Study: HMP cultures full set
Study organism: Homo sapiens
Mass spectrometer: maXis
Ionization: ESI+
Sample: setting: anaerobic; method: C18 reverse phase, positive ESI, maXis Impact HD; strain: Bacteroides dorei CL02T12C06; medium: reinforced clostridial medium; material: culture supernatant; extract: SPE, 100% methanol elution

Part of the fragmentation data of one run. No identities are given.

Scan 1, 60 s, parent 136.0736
TOP [>50%]:
136.0745
MID [5-20%]:
103.0095	95.0536	91.0556
LOW [<5%]:
91.0343

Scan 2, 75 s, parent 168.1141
TOP [>50%]:
168.1144
HIGH [20-50%]:
84.9609
MID [5-20%]:
162.0076	153.0877	141.1007	139.1252	128.8367	126.0863	123.0889	120.9806	102.9714	98.0985	96.0837	85.0752	83.0464
LOW [<5%]:
149.9752	149.0741	140.1203	131.9751	130.0660	126.0542	124.0875

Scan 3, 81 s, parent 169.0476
TOP [>50%]:
169.0459
HIGH [20-50%]:
165.0462	150.0813	149.9434	140.1269	133.0583	126.0738	124.0936	124.0543	124.0383	123.0890	122.0574	102.9668	100.9681	99.0505
MID [5-20%]:
167.0839	126.0545

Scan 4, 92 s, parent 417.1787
TOP [>50%]:
417.1817	320.1262	219.1130	159.0936
HIGH [20-50%]:
336.1639	303.1001	284.1391	256.1485	237.1213	220.1138	160.0905	144.0798	132.0818	102.0556
MID [5-20%]:
414.1097	392.1996	284.1127	245.1099	211.1448	125.0767	110.0761	97.0731

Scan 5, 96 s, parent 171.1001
TOP [>50%]:
171.0992
MID [5-20%]:
154.0175	143.9756	143.0903	131.9994	95.0840	84.9612

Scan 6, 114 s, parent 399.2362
TOP [>50%]:
399.2354
MID [5-20%]:
370.6900	357.1712	347.1173	340.1573	319.1151	307.1154	287.1504	286.1512	271.1663	209.0934	159.0913	158.1068	134.0706	132.0999	117.0780
LOW [<5%]:
358.1862	309.1516	256.1264	181.1031	132.0824	87.0566

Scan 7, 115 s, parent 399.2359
TOP [>50%]:
399.2349
MID [5-20%]:
394.1377	374.0449	348.1244	347.1213	294.1187	286.1461	268.1652	263.1490	252.0905	239.1572	213.1612	213.1205	207.1082	189.0806	144.0699	136.0673	132.1044	110.0719	86.0947	86.0600	84.0456

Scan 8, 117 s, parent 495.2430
TOP [>50%]:
259.1171
MID [5-20%]:
260.1228	230.1179	173.0900	127.0853
LOW [<5%]:
486.2512	405.2224	304.1577	299.0904	277.1258	268.1663	263.1412	261.1263	256.1062	231.1165	186.1200	172.0300	136.0763	129.1017	119.0510	110.0732	84.0801

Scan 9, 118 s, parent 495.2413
TOP [>50%]:
259.1167
HIGH [20-50%]:
230.1154
MID [5-20%]:
260.1204	173.0929	155.0815
LOW [<5%]:
493.2704	492.2935	392.1786	349.0918	307.1255	268.1569	263.1375	247.0965	231.1182	229.1517	185.0587	183.0305	153.0662	133.0636	127.0802	116.0702	84.0807

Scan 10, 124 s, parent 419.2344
TOP [>50%]:
244.1314	187.1066	155.0793
HIGH [20-50%]:
417.2284	417.2055	230.1379	214.1339	197.1074	184.1096	183.1493	147.0886	146.0261	136.0733	129.1016	110.0739	105.0032	86.0979	84.0431
MID [5-20%]:
405.6848	365.0418	211.1395	171.0763

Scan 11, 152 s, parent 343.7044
TOP [>50%]:
229.1561
HIGH [20-50%]:
214.1312	142.0979
MID [5-20%]:
311.1865	230.1582	217.1337	197.1040	186.1354	185.1668	183.1486	169.1096	157.1085	156.0963	155.0821	127.0858	120.0815	112.0864
LOW [<5%]:
216.1350	213.1613	140.0833	113.0698	86.0956

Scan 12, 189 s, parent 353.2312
TOP [>50%]:
353.2300
MID [5-20%]:
351.2144	351.1774	331.6563	324.1464	317.1142	307.0753	268.1673	264.0016	259.0516	239.1538	225.1556	224.1170	206.0527	196.1218	194.0275	165.0794	160.0825	136.0564	91.0559	86.0981	86.0586

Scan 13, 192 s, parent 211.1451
TOP [>50%]:
211.1456
MID [5-20%]:
183.1496	154.0741	138.1308	114.0883	98.0595	86.0981
LOW [<5%]:
194.1280	181.0737	166.1427	156.1408	155.1587	153.1062	144.9980	125.0688	123.0806	122.0729	113.9959	113.0699	108.0419	87.0983	84.9567

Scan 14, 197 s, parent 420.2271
TOP [>50%]:
204.1255	136.0622
HIGH [20-50%]:
217.1097
MID [5-20%]:
342.9498	233.0339	211.1460	205.1235	205.0231	201.0161	148.0627	137.0671	119.0368	85.1027
LOW [<5%]:
332.0502	291.0374	289.1027	199.1844	186.9884	155.0702	143.0854	121.0521	97.0972

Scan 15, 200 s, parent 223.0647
TOP [>50%]:
223.0636	207.0357	196.9767
HIGH [20-50%]:
213.0792	210.0356	209.0278	208.9814	197.1282	197.0899	196.9555	190.9992	181.0160	178.9662	169.9058	167.1202	161.1367	132.9517	111.1188
MID [5-20%]:
198.9614	179.1206	154.0394	91.0568

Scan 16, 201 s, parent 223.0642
TOP [>50%]:
223.0629	207.0329
HIGH [20-50%]:
221.0347	211.0114	210.0209	209.0073	188.0561	178.9747	174.9870	171.0261	159.9736	123.0579	118.9986	112.0756

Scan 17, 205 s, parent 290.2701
TOP [>50%]:
290.2723
MID [5-20%]:
284.1584	278.1143	261.0755	255.2075	243.2426	243.0140	242.2522	239.1102	223.9178	223.1665	211.1671	196.9552	188.0178	183.0235	172.1248	151.1481	149.0145	140.1422	122.0751	121.0761	105.0180

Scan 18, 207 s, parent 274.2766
TOP [>50%]:
274.2759
MID [5-20%]:
272.2632	256.2563	255.2557	254.2497	233.1281	198.1584	150.0922
LOW [<5%]:
261.0087	259.2144	256.1574	252.0831	235.0725	234.1304	197.1298	190.8828	179.0290	130.0723	130.0446	129.1389	127.1113	120.0663

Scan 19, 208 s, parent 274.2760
TOP [>50%]:
274.2759
MID [5-20%]:
272.2488	256.2657	256.0793	255.9707	255.2522	235.0188	213.1205	207.0222	196.1059	174.1100	167.0158	104.0510	88.1050	81.0325
LOW [<5%]:
258.0770	253.0117	220.0936	205.9388	153.1459	120.0958	86.0617

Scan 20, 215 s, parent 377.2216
TOP [>50%]:
377.2243
MID [5-20%]:
375.2039	361.4355	359.8539	345.0722	342.2567	340.0661	317.1792	304.1323	292.9050	285.1130	278.0589	228.9136	157.0974	149.0098
LOW [<5%]:
102.9717

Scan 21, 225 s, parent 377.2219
TOP [>50%]:
377.2216
HIGH [20-50%]:
331.1149
MID [5-20%]:
375.0969	371.1050	357.0485	337.0572	321.0701	271.0487	250.9464	235.0416	226.0270	221.1095	211.1466	186.9968	184.9940	182.0800	167.9867	149.0132	142.0202	97.0590
LOW [<5%]:
131.0047	84.9572

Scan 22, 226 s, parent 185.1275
TOP [>50%]:
185.1299
HIGH [20-50%]:
139.0726
MID [5-20%]:
183.0421	182.0817	181.0184	175.0846	163.1121	157.1279	152.0715	144.0049	141.0487	132.9529	126.0245	125.0456	124.0273	114.0928	102.9700	86.1022

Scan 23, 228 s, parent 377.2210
TOP [>50%]:
377.2225
MID [5-20%]:
375.2302	331.1461	331.0955	330.1674	318.9037	315.0616	303.1320	296.1030	285.1193	271.1370	230.0129	224.9884	203.0017	174.9940	163.0315	149.0142	138.0938	117.0795	113.0687	112.9973	110.9713

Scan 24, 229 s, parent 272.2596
TOP [>50%]:
272.2600
HIGH [20-50%]:
242.2502	226.2553
MID [5-20%]:
254.2518	245.9902	237.1169	235.9650	224.2344	185.1278	142.0047	137.0285	123.1150	111.0773	107.0872	99.0675	81.0728

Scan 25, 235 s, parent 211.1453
TOP [>50%]:
211.1462
MID [5-20%]:
183.1476	98.0581	86.0954
LOW [<5%]:
197.1295	192.1076	189.0848	186.0011	183.0037	168.1412	155.1565	154.0651	149.0133	143.9972	138.1329	137.0712	126.0885	114.0939	99.0646	97.9882	88.9505	87.0994

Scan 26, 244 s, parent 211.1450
TOP [>50%]:
211.1456
MID [5-20%]:
138.1250	98.0566	86.0944
LOW [<5%]:
197.1325	193.1956	193.1262	183.9647	183.1474	156.0833	155.1677	154.0769	149.0197	139.1178	125.9765	125.0694	114.0981	112.0268	87.1010

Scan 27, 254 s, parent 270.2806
TOP [>50%]:
270.2809
MID [5-20%]:
265.1138	264.0974	253.2746	252.2718	250.9832	215.0679	211.1461	198.9620	197.1311	183.0785	149.0112	141.0693	117.0721	115.1395	95.0878	82.0667	81.0720
LOW [<5%]:
252.2501	196.1035

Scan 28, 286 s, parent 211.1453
TOP [>50%]:
211.1456
HIGH [20-50%]:
86.0944
MID [5-20%]:
183.1556	162.0112	156.1594	155.0770	142.1036	138.1329	114.0932	98.0614
LOW [<5%]:
168.1277	154.0705	129.0689	125.0746	112.9948	97.0889	87.1167	84.9613

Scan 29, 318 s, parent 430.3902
TOP [>50%]:
430.3925	311.2968
MID [5-20%]:
400.9915	312.2993	299.9932	262.8932	200.9732
LOW [<5%]:
319.1019	311.2267	308.0512	303.1295	302.9317	298.9055	290.9125	242.9760	214.9945	196.0133	185.1310	167.1459	156.9995	116.0022	95.0872

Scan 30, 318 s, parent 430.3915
TOP [>50%]:
430.3918	311.2973
MID [5-20%]:
411.1003	353.2493	313.0811	312.3012	311.2379	304.1932
LOW [<5%]:
412.1636	384.4125	373.3156	361.1975	325.0479	319.0967	313.9501	313.3055	266.9824	188.8671	143.9949	143.0800	95.0857	80.9445

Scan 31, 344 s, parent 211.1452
TOP [>50%]:
211.1463
HIGH [20-50%]:
86.0957
MID [5-20%]:
178.0691	170.9581	166.1221	154.0728	138.1215	98.0600
LOW [<5%]:
190.0268	183.1432	127.0880	89.9057	85.8696

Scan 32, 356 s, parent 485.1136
TOP [>50%]:
485.1146
LOW [<5%]:
482.1147	467.1780	445.1170	444.9917	441.0146	425.2555	413.9843	409.0978	406.2331	396.8220	374.1115	332.1287	291.1017	276.9795	273.0552	270.0172	266.8852	225.0735	207.0392	196.9890	167.0701

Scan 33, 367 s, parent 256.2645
TOP [>50%]:
256.2659
MID [5-20%]:
233.8996	172.0306	145.1202	88.0741
LOW [<5%]:
251.9126	217.0617	210.9223	187.1717	153.1289	146.9982	114.0871	109.1006	102.9419	102.0939	85.1025	74.9225

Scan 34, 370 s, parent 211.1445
TOP [>50%]:
211.1458
MID [5-20%]:
183.1583	166.9872	160.9898	153.0619	114.0914	98.0594	87.0988	86.0983
LOW [<5%]:
185.1692	155.1572	154.0709	138.1293	127.0858	116.0056

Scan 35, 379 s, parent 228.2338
TOP [>50%]:
228.2356
MID [5-20%]:
211.1094	199.1451	189.1124	181.9737	181.0980	171.9525	116.9642	110.1078	98.0954	86.9589	86.0914	86.0520
LOW [<5%]:
224.9036	189.0683	182.1493	128.9502

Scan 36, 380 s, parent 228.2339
TOP [>50%]:
228.2371
MID [5-20%]:
210.1590	203.1176	181.0917	141.1000	132.0817	109.1010	84.0437

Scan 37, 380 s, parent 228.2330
TOP [>50%]:
228.2347
MID [5-20%]:
213.1143	210.0870	205.9852	199.1815	187.9783	181.0836	150.9582	145.0430	134.9665	97.0641	86.0926
LOW [<5%]:
161.9721	86.0580

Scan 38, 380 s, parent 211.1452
TOP [>50%]:
211.1465
HIGH [20-50%]:
98.0596
MID [5-20%]:
183.1468	155.1535	86.0938
LOW [<5%]:
170.0869	168.1537	84.9587	80.0480

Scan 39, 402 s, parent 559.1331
TOP [>50%]:
559.1348
MID [5-20%]:
373.1054	356.0712	299.0556	226.9955	225.0538	223.0632
LOW [<5%]:
473.0948	458.6794	428.7246	357.0617	355.0698	318.8390	301.2118	281.0508	228.0423	226.0670	224.0529	216.8941	167.9231	156.9898	152.9808

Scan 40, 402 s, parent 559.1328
TOP [>50%]:
559.1312
LOW [<5%]:
516.3459	457.2703	373.0983	372.1000	358.0717	357.0663	356.0714	351.2896	301.0632	271.9713	253.8849	227.0425	224.0653	223.0618	223.0419	209.0197	197.1158	192.9984	174.9851	142.0173	136.8821

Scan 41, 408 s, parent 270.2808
TOP [>50%]:
270.2815
MID [5-20%]:
262.1559	243.0000	222.1579
LOW [<5%]:
251.9086	136.0524	85.0956

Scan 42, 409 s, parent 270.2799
TOP [>50%]:
270.2814
MID [5-20%]:
186.1845
LOW [<5%]:
155.9349

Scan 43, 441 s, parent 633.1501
TOP [>50%]:
633.1505
LOW [<5%]:
445.4055	429.0916	373.0958	361.0329	357.0664	356.0567	355.0683	299.0703	288.0105	285.0413	285.0147	268.0057	235.1054	227.0456	226.0436	225.0442	223.0624	219.1084	209.0175	168.0048	80.9438

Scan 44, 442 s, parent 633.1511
TOP [>50%]:
633.1489
MID [5-20%]:
373.1042	372.1002
LOW [<5%]:
448.1232	432.0959	431.0965	419.0497	375.0694	374.1005	371.1027	359.0716	358.0785	357.0632	356.0652	299.0587	260.0093	249.1291	227.0456	225.0510	223.0633	200.9222	149.0466

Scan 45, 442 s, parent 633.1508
TOP [>50%]:
633.1510
MID [5-20%]:
631.4404	373.1050	356.0818	301.0605	286.0185
LOW [<5%]:
612.3401	539.0789	515.2511	384.0339	367.8857	359.0339	355.0645	299.0872	299.0660	298.0775	229.1732	225.1487	224.0670	219.1084	214.9863	91.0544

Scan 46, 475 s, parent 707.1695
TOP [>50%]:
707.1672
MID [5-20%]:
357.0677	301.0629	299.0636	225.0436
LOW [<5%]:
447.1218	429.0872	373.1021	371.0992	361.0343	360.0197	358.0641	355.0669	300.0598	298.0865	297.0961	286.9969	285.9943	227.0457	226.0456	224.0650	167.0581

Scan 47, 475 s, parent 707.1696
TOP [>50%]:
707.1696
MID [5-20%]:
373.0977	301.0616	299.0609
LOW [<5%]:
691.5938	447.1126	431.0721	376.9832	372.1023	371.1021	362.0265	359.0460	357.0716	356.0721	355.0729	300.0593	283.0444	268.9810	225.0514	224.0621	223.0623	148.0669

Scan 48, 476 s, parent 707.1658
TOP [>50%]:
707.1736
MID [5-20%]:
585.5894	490.0687	450.9920	433.0787	412.6859	406.7483	405.7634	384.7422	373.0974	372.0961	371.1103	357.0481	356.0700	353.9367	337.7127	302.8112	287.0044	284.8159	240.1442	141.9106	80.9476

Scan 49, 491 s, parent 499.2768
TOP [>50%]:
499.2735
MID [5-20%]:
497.2401	475.4115	410.9222	372.8340	350.9555	333.0954	333.0647	333.0102	323.0553	320.9448	309.8367	307.2514	251.1376	233.1270	209.0762	207.0980	171.0116
LOW [<5%]:
497.3776	340.8890	210.9412	203.8833

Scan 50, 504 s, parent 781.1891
TOP [>50%]:
781.1871
MID [5-20%]:
372.0988	371.1022	356.0683	355.0704	300.0658	299.0647	223.0648
LOW [<5%]:
693.9953	447.1146	431.0714	374.1110	373.0977	359.0689	359.0306	357.0630	301.0583	284.0249	226.0440	225.0422	209.0162	167.0524

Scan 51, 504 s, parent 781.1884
TOP [>50%]:
781.1870
MID [5-20%]:
373.0997	372.1012	371.1071	357.0735	356.0800	355.0700	299.0628
LOW [<5%]:
505.1077	447.1139	446.1182	445.1212	431.0951	374.0963	301.0589	300.0648	287.0061	285.0042	267.0007	227.0412	225.0543	223.0649

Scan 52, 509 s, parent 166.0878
TOP [>50%]:
120.0798
MID [5-20%]:
149.0471	148.0851	139.1215	131.0520	125.0862	124.0852	83.0581

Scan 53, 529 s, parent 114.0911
TOP [>50%]:
114.0920
HIGH [20-50%]:
99.0063

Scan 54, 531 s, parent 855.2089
TOP [>50%]:
855.2076
HIGH [20-50%]:
371.1017	355.0663	299.0636
MID [5-20%]:
447.1236	446.1239	445.1191	430.0864	429.0894	375.0789	373.0981	372.1043	357.0701	356.0694	297.0840	285.0258	283.0306	266.9975	226.0472	225.0447	224.0633	223.0630

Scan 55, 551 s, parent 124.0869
TOP [>50%]:
124.0875
LOW [<5%]:
83.0597

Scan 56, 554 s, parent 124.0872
TOP [>50%]:
124.0880
MID [5-20%]:
83.0595

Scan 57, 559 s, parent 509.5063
TOP [>50%]:
509.5086	282.2811	254.2514
HIGH [20-50%]:
299.3065	281.2963	271.2758	255.2478
MID [5-20%]:
495.0446	491.4849	485.8022	327.3435	310.3143	283.2881	272.2935	271.3098	261.0569	253.2584	243.2448	226.2189	186.8907	156.0858
LOW [<5%]:
140.1093

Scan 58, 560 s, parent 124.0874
TOP [>50%]:
124.0866
MID [5-20%]:
83.0574

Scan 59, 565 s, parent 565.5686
TOP [>50%]:
565.5716	310.3122	282.2798
HIGH [20-50%]:
327.3377	311.3166	309.3298	299.3083	281.2979
MID [5-20%]:
300.3105	283.2842
LOW [<5%]:
563.3778	547.5625	401.0800	328.3340	312.3179	297.0257	233.1235	190.9042	132.9983	114.9638	111.1182	89.0561

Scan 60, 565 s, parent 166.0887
TOP [>50%]:
120.0812
HIGH [20-50%]:
139.1263
MID [5-20%]:
124.0904
LOW [<5%]:
148.0915

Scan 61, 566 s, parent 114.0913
TOP [>50%]:
114.0915
MID [5-20%]:
113.1047

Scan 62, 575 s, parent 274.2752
TOP [>50%]:
274.2762
MID [5-20%]:
271.9832	256.2680	254.2473	230.1423	204.1739	176.1077	148.0866	86.0611
LOW [<5%]:
214.0866

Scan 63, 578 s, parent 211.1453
TOP [>50%]:
211.1463
MID [5-20%]:
193.0973	170.1882	169.0965	154.0698	153.0933	145.0695	136.1378	86.0901	82.0745
LOW [<5%]:
135.1183	119.0475	83.0861
